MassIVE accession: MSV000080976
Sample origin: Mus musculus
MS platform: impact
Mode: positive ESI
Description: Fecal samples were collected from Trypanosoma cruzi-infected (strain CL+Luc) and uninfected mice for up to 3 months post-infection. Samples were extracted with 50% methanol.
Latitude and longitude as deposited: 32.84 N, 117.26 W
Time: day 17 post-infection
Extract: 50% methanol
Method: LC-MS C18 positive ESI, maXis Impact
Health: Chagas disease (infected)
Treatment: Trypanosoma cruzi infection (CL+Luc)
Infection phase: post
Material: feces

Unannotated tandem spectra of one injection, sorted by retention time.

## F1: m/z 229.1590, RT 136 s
69.0769 7%
70.0718 29%
72.0892 3%
84.0877 2%
86.1024 73%
87.1049 3%
110.0757 3%
116.0762 100%
117.0805 4%

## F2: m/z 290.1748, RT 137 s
72.0875 32%
74.0668 22%
84.0501 7%
84.0873 16%
86.0659 8%
86.1020 44%
110.0760 14%
118.0930 7%
129.1075 12%
130.0911 7%
131.0868 17%
132.1074 40%
136.0796 7%
143.1225 100%
144.1259 17%
159.0826 8%
171.1166 11%
189.1279 22%

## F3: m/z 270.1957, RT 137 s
70.0737 7%
84.0863 12%
86.1024 6%
98.0658 23%
110.0751 17%
112.0938 6%
113.1115 10%
116.0764 18%
129.1076 28%
136.0793 7%
138.1315 10%
141.1080 17%
166.1275 13%
183.1539 66%
184.1562 12%
211.1485 100%
212.1505 11%
270.1957 27%

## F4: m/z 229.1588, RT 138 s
69.0765 5%
70.0723 35%
72.0882 5%
84.0886 2%
86.1027 68%
87.1062 4%
110.0764 3%
116.0758 100%
117.0802 4%
129.1076 2%

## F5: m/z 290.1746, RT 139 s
72.0876 40%
74.0665 16%
84.0517 8%
84.0869 13%
86.0661 5%
86.1026 25%
110.0767 8%
120.0834 7%
129.1067 9%
130.0919 6%
131.0874 13%
132.1068 37%
143.1230 100%
144.1271 8%
159.0848 7%
171.1161 7%
189.1277 14%
217.1587 6%

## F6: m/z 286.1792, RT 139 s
70.0723 37%
72.0869 40%
84.0499 8%
84.0862 13%
86.1026 18%
110.0779 19%
116.0767 9%
118.0930 7%
127.0924 25%
129.1083 18%
130.0920 9%
143.1234 100%
147.1160 7%
155.0856 12%
171.1176 9%
173.0987 29%
229.1579 19%
263.9091 12%

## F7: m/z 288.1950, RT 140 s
70.0721 30%
72.0878 46%
74.0671 14%
84.0860 11%
86.1023 31%
110.0763 7%
120.0854 8%
127.0924 16%
129.1073 17%
131.0877 9%
132.1073 36%
143.1232 100%
144.1237 6%
155.0875 8%
173.0981 12%
189.1272 10%
217.1599 6%
229.1583 8%

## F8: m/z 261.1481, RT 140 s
84.0507 97%
84.0864 22%
86.1026 100%
110.0772 28%
120.0846 14%
130.0686 21%
132.0853 60%
132.1067 19%
142.0676 26%
144.0861 45%
145.0873 11%
146.0644 13%
159.0963 66%
170.0645 65%
188.0760 21%
198.1171 39%
234.9549 28%
236.9499 13%

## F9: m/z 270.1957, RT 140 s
70.0729 7%
84.0877 7%
86.1011 8%
98.0653 14%
110.0749 17%
113.1128 8%
116.0756 9%
120.0861 6%
129.1074 12%
136.0812 8%
138.1316 11%
141.1077 11%
166.1267 10%
183.1541 81%
211.1490 100%
212.1504 7%
253.1679 6%
270.1965 23%

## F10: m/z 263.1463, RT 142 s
84.0504 52%
84.0865 17%
86.1028 100%
110.0762 25%
118.0692 11%
129.1076 22%
130.0714 22%
132.0864 65%
137.0641 9%
142.0689 25%
144.0852 71%
145.0902 14%
150.0624 10%
159.0967 77%
160.1019 10%
170.0652 57%
188.0756 12%
234.9534 9%

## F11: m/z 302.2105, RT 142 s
70.0717 20%
72.0875 31%
86.1027 100%
98.0648 18%
100.0812 94%
101.0780 15%
110.0771 21%
120.0857 14%
129.1074 28%
132.1061 31%
145.1026 43%
146.0862 25%
159.1201 16%
185.1677 15%
187.1115 57%
203.1434 21%
217.1363 18%
245.1325 46%

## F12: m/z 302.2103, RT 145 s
70.0723 37%
72.0874 27%
84.0866 25%
86.1025 100%
100.0811 91%
110.0757 33%
113.0775 17%
116.0767 18%
120.0852 27%
129.1089 36%
132.1068 18%
136.0807 22%
145.1024 38%
146.0855 22%
175.0887 18%
187.1128 81%
217.1377 27%
245.1329 67%

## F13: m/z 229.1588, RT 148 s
70.0719 34%
72.0875 16%
84.0863 2%
86.1025 53%
116.0758 100%
117.0785 4%
141.1072 2%

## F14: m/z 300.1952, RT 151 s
70.0722 73%
72.0870 10%
84.0515 11%
84.0876 44%
86.1027 83%
110.0773 30%
116.0764 43%
120.0863 15%
129.1077 33%
130.0926 16%
136.0671 78%
141.1089 21%
147.1194 14%
156.0815 10%
157.1407 9%
187.1121 37%
229.1590 100%
230.1618 15%

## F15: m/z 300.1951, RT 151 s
70.0723 42%
72.0878 9%
84.0868 27%
86.1021 40%
110.0761 25%
116.0761 30%
129.1080 16%
130.0922 14%
136.0665 56%
137.0655 9%
141.1079 28%
147.1175 10%
156.0815 7%
158.1221 12%
183.1553 8%
187.1120 17%
189.1291 7%
229.1586 100%

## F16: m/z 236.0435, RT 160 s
86.1029 12%
110.0757 7%
116.0547 10%
120.0869 20%
134.0652 14%
144.0490 24%
146.0653 8%
162.0597 100%
163.0637 12%
164.0758 9%
174.0303 6%
190.0220 6%
192.0371 9%
200.0074 6%
202.0219 12%
210.0473 8%
218.0154 5%
220.0321 24%

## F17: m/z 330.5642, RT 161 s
134.0651 4%
144.0501 5%
162.0600 100%
163.0633 9%
192.0371 5%
202.0221 10%
208.0649 11%
210.0483 7%
220.0322 9%
236.0278 4%
238.0426 12%
246.0110 10%
254.0370 6%
256.0532 10%
264.0222 21%
282.0323 36%
283.0365 4%
300.0433 4%

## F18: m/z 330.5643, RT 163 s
134.0655 4%
144.0501 5%
162.0600 100%
163.0636 9%
192.0385 6%
202.0223 10%
208.0650 9%
210.0482 7%
220.0320 10%
228.0579 4%
229.1591 6%
236.0285 4%
238.0430 13%
246.0119 10%
254.0377 6%
256.0535 10%
264.0223 21%
282.0325 33%

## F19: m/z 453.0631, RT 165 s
86.1026 62%
87.1058 4%
110.0771 7%
120.0864 10%
129.1077 7%
132.1074 10%
136.0810 5%
156.0822 6%
162.0596 13%
177.1067 4%
199.1856 9%
208.0654 5%
245.1903 100%
246.0109 7%
246.1937 16%
256.0529 4%
264.0219 15%
282.0323 29%

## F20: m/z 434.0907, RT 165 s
86.1023 15%
110.0756 6%
129.1082 6%
143.1224 6%
159.1175 6%
162.0601 93%
163.0448 9%
163.0613 8%
173.1330 8%
187.1491 9%
190.0549 10%
208.0648 35%
217.1222 6%
230.0471 100%
246.0123 10%
264.0225 26%
282.0331 44%
300.0446 6%

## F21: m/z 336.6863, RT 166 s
70.0717 36%
84.0514 30%
84.0872 71%
86.1017 27%
100.0823 21%
102.0604 20%
110.0753 46%
120.0857 72%
121.0814 25%
129.1079 100%
130.0709 18%
136.0811 68%
147.0609 97%
155.0876 18%
162.0593 47%
188.0761 59%
213.0920 34%
282.0341 18%

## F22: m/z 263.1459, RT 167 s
61.0183 6%
70.0708 6%
84.0868 14%
86.1025 11%
91.0606 13%
103.0602 9%
104.0588 16%
110.0769 13%
120.0863 100%
129.1072 6%
130.0702 7%
136.0817 7%
141.1079 6%
170.0653 12%
172.1207 4%
175.0910 6%
188.0768 5%
215.1438 7%

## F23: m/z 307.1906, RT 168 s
70.0717 31%
84.0880 41%
86.1025 88%
107.0548 68%
110.0768 44%
116.0754 35%
120.0857 20%
126.0967 27%
129.1078 29%
158.0975 19%
162.0591 19%
175.1243 100%
188.0738 34%
206.1214 87%
208.0314 32%
255.1502 22%
272.1760 82%
292.1576 62%

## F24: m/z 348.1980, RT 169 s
70.0717 11%
72.0874 68%
84.0870 18%
86.1027 100%
87.1064 13%
110.0773 17%
120.0865 19%
129.1069 16%
130.0912 14%
136.0808 18%
141.1079 13%
150.0629 32%
155.1229 26%
159.0953 23%
162.0602 24%
171.1537 68%
199.1858 19%
249.1308 14%

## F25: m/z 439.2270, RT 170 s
70.0721 33%
72.0876 35%
84.0869 24%
86.1029 55%
110.0772 100%
120.0865 56%
128.1107 25%
129.1066 59%
136.0816 62%
143.1229 33%
162.0595 42%
185.1730 25%
199.1100 26%
215.1455 50%
227.1080 24%
230.0466 65%
231.1012 28%
269.1554 27%

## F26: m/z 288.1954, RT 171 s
70.0719 11%
72.0878 31%
84.0866 5%
86.1027 83%
87.1068 5%
110.0769 9%
116.0761 43%
120.0855 6%
129.1076 99%
130.0918 3%
130.1102 6%
132.1077 7%
143.1231 100%
144.1262 6%
157.1019 5%
171.1177 3%
178.1388 4%
223.1595 3%

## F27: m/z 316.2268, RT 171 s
72.0877 46%
86.1027 37%
110.0768 10%
114.0972 14%
116.0757 6%
120.0860 7%
128.1120 9%
129.1074 7%
159.1178 100%
171.1540 33%
173.1334 45%
217.1596 10%
231.0801 22%
233.1447 6%
259.1222 26%
277.1333 71%
284.1197 14%
302.1284 20%

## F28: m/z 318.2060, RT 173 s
72.0875 20%
86.1025 42%
87.0613 7%
110.0777 9%
114.0965 17%
120.0856 5%
129.1081 7%
143.1237 29%
150.0625 9%
159.1179 100%
171.1530 9%
173.1336 22%
231.0806 16%
259.1227 18%
277.1335 49%
278.1362 9%
284.1184 10%
302.1291 16%

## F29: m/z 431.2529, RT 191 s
86.1022 100%
102.0603 15%
110.0754 16%
120.0858 26%
129.1073 25%
132.1073 22%
143.1228 63%
157.1387 48%
159.0943 26%
171.1178 23%
173.1331 23%
183.1182 28%
197.1331 22%
199.1130 17%
200.1440 15%
201.1279 28%
229.1218 38%
243.1388 27%

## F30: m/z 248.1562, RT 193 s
84.0868 14%
91.0603 9%
103.0600 6%
104.0675 5%
107.0551 12%
112.1173 21%
113.0757 14%
119.0555 9%
120.0633 8%
131.0542 7%
155.1231 59%
179.0904 6%
182.0785 9%
207.0845 5%
210.0728 15%
225.0954 100%
226.0977 17%
229.2070 5%

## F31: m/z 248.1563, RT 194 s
84.0868 21%
91.0595 13%
103.0605 12%
107.0547 14%
112.1174 23%
113.0766 19%
119.0543 8%
120.0625 10%
131.0547 12%
155.1226 65%
179.0902 8%
182.0762 7%
207.0844 7%
210.0719 18%
211.0780 6%
225.0952 100%
226.0990 14%
229.2072 7%

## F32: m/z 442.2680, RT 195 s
70.0721 6%
86.1027 21%
116.0761 13%
120.0862 7%
127.0915 15%
141.1065 10%
143.1227 9%
155.0868 16%
155.1230 15%
183.1170 14%
186.1287 6%
200.1441 100%
201.1465 10%
215.1430 34%
228.1383 30%
229.1576 12%
272.1646 10%
357.1856 5%

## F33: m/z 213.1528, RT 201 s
79.0612 17%
81.0770 4%
83.0560 3%
91.0611 9%
93.0759 31%
97.0724 3%
105.0503 8%
105.0754 3%
107.0918 17%
125.0641 3%
131.0903 3%
133.1066 12%
135.1218 100%
136.1248 6%
149.1381 5%
153.1330 3%
159.1212 3%
177.1326 3%

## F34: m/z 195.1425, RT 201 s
77.0470 4%
79.0608 29%
83.0552 6%
91.0604 14%
93.0768 30%
95.0556 6%
97.0695 5%
105.0512 9%
105.0760 9%
107.0542 4%
107.0915 19%
129.0574 4%
133.1061 8%
134.1081 3%
135.0490 12%
135.1218 100%
136.1250 10%
147.0675 5%

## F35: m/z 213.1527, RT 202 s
79.0610 24%
81.0744 4%
83.0562 5%
91.0604 16%
93.0755 37%
105.0496 7%
105.0751 6%
107.0912 25%
119.0909 4%
125.0637 4%
131.0927 4%
133.1060 17%
135.1220 100%
136.1254 8%
139.0808 4%
149.1382 8%
151.1176 6%
153.1316 4%

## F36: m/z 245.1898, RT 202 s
72.0880 18%
86.1026 26%
91.0608 31%
93.0767 7%
95.0919 8%
105.0768 7%
109.1072 7%
117.0741 7%
119.0907 100%
120.0931 20%
133.1061 35%
135.1205 9%
137.1018 50%
138.1035 7%
146.1224 15%
161.1005 27%
165.0961 16%
179.1108 14%

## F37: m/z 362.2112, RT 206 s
70.0723 28%
72.0873 29%
86.1026 36%
104.0585 15%
110.0766 21%
120.0861 100%
123.0491 17%
129.1088 20%
155.1230 12%
158.1044 56%
159.0965 14%
166.0910 17%
170.0651 10%
171.1539 42%
201.1284 37%
203.1257 41%
215.1435 73%
217.1379 12%

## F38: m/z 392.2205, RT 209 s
70.0731 14%
86.1027 76%
98.1023 92%
110.0763 15%
116.0755 12%
120.0863 68%
129.1082 25%
136.0812 33%
141.1082 22%
155.1233 45%
166.0912 13%
171.1535 37%
183.1185 18%
199.1489 100%
200.1455 42%
229.1586 11%
235.1220 12%
319.1759 72%

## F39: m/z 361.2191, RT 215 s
70.0726 19%
84.0503 27%
84.0861 13%
86.1029 76%
110.0765 100%
120.0857 50%
129.1069 17%
136.0809 16%
159.0962 13%
166.0655 44%
178.1396 20%
197.1322 23%
223.1584 18%
229.1603 55%
234.1275 24%
235.1241 15%
251.1539 22%
289.1657 82%

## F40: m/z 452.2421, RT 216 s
86.1028 12%
100.0817 33%
101.0837 2%
110.0770 2%
120.0869 11%
136.0813 2%
146.0863 100%
147.0899 7%
156.0704 9%
166.0912 3%
169.1395 3%
200.1445 2%
213.1639 5%
229.1584 4%
241.1598 5%
259.1696 19%
279.1733 3%
287.1649 2%

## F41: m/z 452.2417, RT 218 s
86.1029 13%
100.0814 37%
110.0775 5%
120.0863 22%
129.1080 5%
130.0698 4%
143.1241 5%
146.0863 100%
147.0881 7%
156.0708 6%
159.0977 5%
166.0919 6%
180.1069 15%
213.1646 7%
241.1572 5%
259.1692 18%
347.1296 8%
365.1378 5%

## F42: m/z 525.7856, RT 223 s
86.1026 100%
110.0767 84%
120.0863 54%
129.1081 22%
136.0804 68%
147.0817 27%
155.1231 43%
157.1385 22%
183.1166 37%
185.0977 25%
200.1441 100%
201.1301 38%
215.1439 54%
229.1601 26%
244.1334 89%
263.1458 22%
284.1646 27%
312.1594 27%

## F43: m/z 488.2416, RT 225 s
86.1025 9%
102.0607 4%
108.0500 9%
120.0857 12%
122.0652 14%
126.0607 10%
138.0604 19%
148.0441 4%
159.0967 3%
166.0548 100%
166.0913 3%
167.0579 11%
170.1220 8%
199.1850 3%
200.1432 3%
229.1584 3%
295.1702 12%
488.2409 25%

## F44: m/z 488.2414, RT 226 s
86.1026 19%
102.0608 5%
108.0505 8%
110.0766 5%
120.0861 15%
122.0651 14%
126.0600 10%
138.0599 26%
159.0961 7%
166.0547 100%
166.0921 5%
167.0578 9%
170.1225 8%
199.1850 5%
229.1585 8%
243.1378 5%
295.1697 12%
488.2399 22%

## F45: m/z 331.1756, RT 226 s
110.0765 2%
120.0864 5%
242.0699 2%
259.1556 100%
260.1583 15%
331.1759 87%

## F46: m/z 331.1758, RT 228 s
109.1059 3%
120.0853 3%
137.1005 3%
155.0911 3%
157.1059 3%
159.1228 5%
171.1216 3%
185.1351 3%
209.1389 3%
211.1529 3%
241.1995 7%
251.1828 8%
259.1555 100%
259.2113 6%
260.1602 9%
269.1925 14%
287.2030 10%
331.1764 97%

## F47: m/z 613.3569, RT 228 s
70.0713 6%
86.1028 15%
120.0863 5%
143.1227 39%
144.1258 4%
171.1177 25%
185.0953 7%
201.1278 4%
213.0922 7%
215.1434 100%
216.1461 10%
229.1242 6%
229.1599 9%
243.0920 9%
244.1337 10%
284.1996 8%
330.1694 16%
399.2265 8%

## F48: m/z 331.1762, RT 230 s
86.1021 13%
95.0903 3%
103.0614 3%
109.1072 4%
120.0868 4%
123.0495 8%
137.1002 6%
157.1389 9%
209.1362 4%
241.1999 5%
251.1849 5%
259.1558 87%
259.2102 5%
260.1591 10%
269.1943 11%
273.1716 4%
287.2050 6%
331.1771 100%

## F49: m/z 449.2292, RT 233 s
86.1023 24%
120.0859 43%
130.0712 26%
132.0867 13%
143.1244 19%
144.0865 14%
159.0963 96%
160.1008 12%
170.0657 36%
180.1078 19%
187.0917 27%
191.1231 12%
200.1492 17%
227.1568 18%
255.1551 16%
272.1797 48%
377.2184 100%
378.2197 28%

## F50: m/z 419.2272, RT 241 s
86.1030 4%
110.0774 3%
120.0856 3%
129.1063 4%
130.0708 2%
159.0967 8%
167.0737 3%
180.1074 3%
187.0907 3%
240.1646 4%
258.1668 2%
289.1693 2%
347.2069 100%
348.2108 17%
349.2115 3%
417.2794 3%
419.2280 90%

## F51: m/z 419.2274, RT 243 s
70.0713 3%
86.1026 5%
110.0784 4%
120.0857 10%
129.1065 4%
130.0717 3%
130.0917 3%
144.0866 3%
157.1039 3%
159.0979 10%
180.1054 4%
228.0527 4%
292.2311 4%
347.2074 94%
348.2091 21%
349.2188 3%
417.2783 4%
419.2283 100%

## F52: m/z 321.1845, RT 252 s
83.0913 16%
107.0548 9%
108.0864 73%
126.0953 27%
132.0845 8%
134.0654 7%
136.0811 76%
148.0815 34%
150.0964 100%
151.0998 8%
166.0921 17%
168.1079 86%
169.1092 11%
178.0914 38%
194.0865 26%
196.1019 32%
233.1664 11%
275.1780 9%

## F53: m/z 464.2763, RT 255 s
86.1024 17%
107.0943 7%
110.0766 37%
120.0848 16%
156.0808 49%
159.1215 9%
166.0916 7%
180.1068 22%
187.1489 100%
188.1496 8%
215.1451 10%
339.1034 7%
342.1592 11%
344.1782 10%
357.1165 19%
391.2336 8%
448.3472 8%
462.2714 8%

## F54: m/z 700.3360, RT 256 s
180.1066 5%
229.1589 4%
271.1482 4%
301.1574 8%
303.1726 4%
408.1617 9%
410.1770 5%
450.1715 85%
451.1785 63%
452.1798 15%
573.2394 19%
574.2451 16%
575.2539 33%
576.2607 27%
577.2615 8%
656.1833 9%
698.3232 55%
700.3381 100%

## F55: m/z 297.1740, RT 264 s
83.0917 27%
110.0666 29%
124.0811 46%
125.0878 41%
126.0973 26%
136.0813 27%
164.0758 35%
180.1069 24%
211.1266 40%
212.1334 19%
225.1419 19%
269.1311 21%
270.1406 35%
271.1468 30%
283.1490 21%
284.1519 16%
285.1644 100%
286.1693 17%

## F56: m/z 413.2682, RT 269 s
95.0912 5%
107.0900 5%
110.0754 4%
123.0862 4%
131.0743 5%
147.0491 12%
147.1195 5%
177.0598 8%
195.1018 5%
211.1476 4%
257.1551 4%
273.1697 7%
345.1434 4%
345.1947 14%
377.2830 6%
393.2214 4%
411.2384 24%
413.2687 100%

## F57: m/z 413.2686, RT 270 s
93.0768 4%
110.0785 6%
120.0857 4%
130.0715 5%
149.1015 4%
149.1408 6%
177.0589 13%
199.1113 4%
199.1545 4%
290.1066 5%
345.1929 5%
369.0679 4%
370.0724 7%
375.2130 5%
393.2243 5%
395.2466 6%
411.2373 24%
413.2683 100%

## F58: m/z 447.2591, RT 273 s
110.0763 6%
124.0810 7%
130.0935 3%
134.0324 8%
136.0670 3%
140.1122 4%
156.0821 4%
159.1226 3%
223.1384 3%
253.1954 3%
279.2334 4%
287.1644 6%
351.1883 4%
369.1980 4%
375.2379 100%
376.2412 19%
445.2638 4%
447.2592 100%

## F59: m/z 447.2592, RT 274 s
110.0773 3%
120.0860 2%
124.0804 6%
134.0319 2%
136.0674 3%
140.1124 4%
156.0816 2%
223.1405 2%
271.2111 3%
293.2142 2%
317.1985 2%
351.1930 2%
375.2381 100%
376.2419 23%
445.2560 2%
447.2594 100%

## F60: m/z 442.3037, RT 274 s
84.0862 13%
103.0803 28%
110.0762 8%
124.0798 15%
129.1071 8%
130.0928 14%
131.0759 92%
132.0803 9%
137.0652 17%
140.1131 14%
145.0357 29%
177.0592 72%
228.0525 8%
353.2489 11%
371.2643 14%
375.2391 100%
387.2587 9%
440.2214 9%

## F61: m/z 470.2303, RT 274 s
86.1007 7%
110.0760 8%
123.0506 8%
145.1072 5%
159.1220 6%
182.1410 7%
225.1632 15%
226.1657 9%
243.1456 6%
303.0527 82%
304.0570 12%
345.1475 100%
346.1507 21%
347.1575 7%
351.1912 11%
367.1840 7%
422.3089 6%
468.3079 27%

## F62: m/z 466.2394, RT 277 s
86.1028 26%
112.0819 19%
120.0874 8%
124.1177 17%
139.0923 7%
156.0831 10%
160.0830 18%
169.1365 16%
172.1195 7%
181.1387 47%
209.1312 10%
225.1639 100%
226.1667 18%
253.1590 14%
273.1678 18%
279.1726 20%
303.0536 25%
317.1899 7%

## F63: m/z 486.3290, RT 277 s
103.0811 18%
110.0774 17%
120.0863 15%
131.0758 100%
147.1202 11%
156.0812 18%
189.1186 10%
209.1358 15%
233.1708 12%
331.1650 14%
351.1852 17%
353.2491 19%
359.1655 30%
360.1647 12%
369.1947 10%
369.2453 15%
419.2653 65%
484.2870 15%

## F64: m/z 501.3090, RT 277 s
98.1020 23%
116.0761 18%
126.0266 14%
132.0855 18%
147.1216 17%
156.0821 20%
159.1210 13%
217.1742 56%
245.1687 100%
246.1717 22%
256.0477 13%
273.1631 41%
317.0665 56%
318.0715 14%
353.2525 17%
369.2452 26%
462.2688 15%
498.3175 18%

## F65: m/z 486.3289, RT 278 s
103.0813 24%
110.0767 14%
120.0883 12%
131.0758 100%
132.0799 11%
133.1061 10%
147.1200 12%
156.0810 15%
159.1202 12%
233.1693 13%
331.1671 17%
353.2517 15%
359.1641 64%
360.1675 19%
369.2486 12%
419.2646 91%
447.2749 11%
484.3055 13%

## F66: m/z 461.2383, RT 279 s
86.1031 6%
130.0713 6%
144.1070 30%
145.1080 6%
147.1210 6%
187.1160 5%
228.0517 10%
229.0774 7%
247.0910 7%
331.2131 12%
335.1903 7%
353.2084 7%
389.2175 87%
390.2212 19%
403.2346 10%
458.3344 9%
459.2438 9%
461.2392 100%

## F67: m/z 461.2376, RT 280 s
120.0862 9%
144.1066 50%
145.1095 8%
228.0518 40%
229.0555 9%
243.2151 10%
256.0457 17%
271.1294 9%
315.0826 14%
331.2113 9%
353.2001 12%
354.2187 9%
389.2186 97%
390.2196 19%
444.2104 10%
458.3438 21%
459.2869 10%
461.2379 100%

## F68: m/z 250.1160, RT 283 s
69.0757 2%
107.0407 3%
134.0514 52%
135.0538 4%
140.0330 2%
152.0612 5%
165.0282 21%
167.0299 6%
182.0541 100%
183.0564 4%
184.0505 6%
194.0544 9%
250.1164 4%

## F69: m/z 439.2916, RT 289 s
85.0348 56%
103.0815 17%
117.0964 8%
121.1089 7%
123.0491 100%
124.0513 9%
131.0756 76%
137.0652 10%
144.0484 6%
144.1073 16%
145.1075 6%
163.0829 11%
249.1912 25%
277.1842 99%
278.1870 21%
379.2145 21%
380.2150 7%
439.2910 36%

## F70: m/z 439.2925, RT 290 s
85.0341 24%
103.0813 23%
104.0855 5%
117.0960 6%
123.0498 51%
131.0760 100%
135.1236 5%
137.0636 16%
144.0478 7%
144.1067 14%
147.1206 6%
249.1890 10%
277.1837 47%
278.1855 9%
295.1959 5%
379.2165 9%
437.2522 5%
439.2920 22%

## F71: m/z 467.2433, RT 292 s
86.1029 22%
112.0814 18%
120.0870 5%
124.1176 14%
126.1330 8%
160.0843 15%
169.1380 22%
172.1211 10%
181.1386 52%
209.1329 8%
225.1641 100%
226.1665 13%
229.1406 6%
253.1592 13%
273.1676 16%
279.1746 19%
317.1886 6%
464.2857 6%

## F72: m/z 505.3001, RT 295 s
115.0927 5%
133.1050 3%
159.1231 4%
199.1524 3%
213.1682 4%
261.1889 3%
319.2458 4%
337.2589 3%
355.2666 78%
356.2725 14%
373.2763 22%
374.2825 5%
433.2798 65%
434.2848 15%
471.3594 6%
489.3729 7%
503.3021 4%
505.3012 100%

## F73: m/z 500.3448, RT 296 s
86.1031 6%
103.0806 16%
109.1067 6%
117.0966 5%
131.0761 38%
145.1040 5%
213.1684 5%
331.0859 6%
337.2575 8%
351.1859 8%
355.2660 6%
385.2753 7%
399.2971 6%
400.2906 7%
433.2786 39%
482.3285 5%
497.3104 5%
500.3402 100%

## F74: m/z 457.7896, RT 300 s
107.0906 5%
131.0762 21%
133.1079 5%
145.1060 4%
147.1196 4%
159.1229 8%
199.1520 4%
277.2199 4%
345.1929 4%
355.2664 14%
389.2540 100%
390.2648 5%
409.1873 4%
429.2307 7%
431.2667 9%
445.2050 6%
447.2480 7%
456.2367 7%
